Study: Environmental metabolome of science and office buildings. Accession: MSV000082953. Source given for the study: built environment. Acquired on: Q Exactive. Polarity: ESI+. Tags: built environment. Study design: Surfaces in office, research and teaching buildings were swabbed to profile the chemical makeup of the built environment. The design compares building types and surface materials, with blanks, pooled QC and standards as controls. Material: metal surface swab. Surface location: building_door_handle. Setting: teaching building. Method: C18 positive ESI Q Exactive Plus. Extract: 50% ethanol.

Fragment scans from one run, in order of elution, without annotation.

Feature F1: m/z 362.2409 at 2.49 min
m/z (Th):
305.1569; 362.2407
height:
2; 100

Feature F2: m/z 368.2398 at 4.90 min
m/z (Th):
59.0494; 67.0542; 81.0699; 83.0855; 85.0648; 89.0596; 93.0697; 95.0854; 97.1011; 99.0440; 99.0803; 107.0854; 109.0648; 109.1010; 111.0803; 119.0854; 121.1011; 125.0959; 139.1117; 153.0905; 205.1222; 368.2429
height:
6; 6; 10; 6; 5; 7; 6; 10; 5; 12; 5; 8; 5; 7; 8; 6; 5; 8; 6; 6; 6; 100

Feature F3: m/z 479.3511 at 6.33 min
m/z (Th):
296.2943; 297.2976; 479.3525
height:
100; 11; 10

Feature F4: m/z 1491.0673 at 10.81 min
m/z (Th):
1490.0643; 1491.0669
height:
74; 100

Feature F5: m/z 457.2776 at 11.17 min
m/z (Th):
59.0605; 87.0438; 89.0594; 90.9769; 228.0096; 457.2760
height:
1; 2; 2; 1; 2; 100

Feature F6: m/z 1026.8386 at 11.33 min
m/z (Th):
73.0647; 145.1221
height:
100; 29

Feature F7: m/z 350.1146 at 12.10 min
m/z (Th):
90.9765; 227.0348; 268.0615; 269.0643; 309.0879; 350.1140
height:
20; 4; 100; 7; 30; 14

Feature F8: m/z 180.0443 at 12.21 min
m/z (Th):
56.9650; 72.9371; 97.9913; 98.9611; 111.9683; 113.9636; 116.0019; 116.9718; 129.9788; 131.9742; 139.0178; 139.9646; 139.9878; 148.9617; 154.9901; 157.9737
height:
75; 6; 42; 7; 12; 27; 21; 100; 5; 12; 9; 4; 74; 5; 8; 5

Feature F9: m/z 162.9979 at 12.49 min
m/z (Th):
80.9449; 103.0541; 105.0334; 116.9660; 122.0187; 131.0490; 138.0339; 139.9819; 140.0296; 140.9824
height:
6; 6; 47; 22; 5; 26; 6; 93; 100; 4
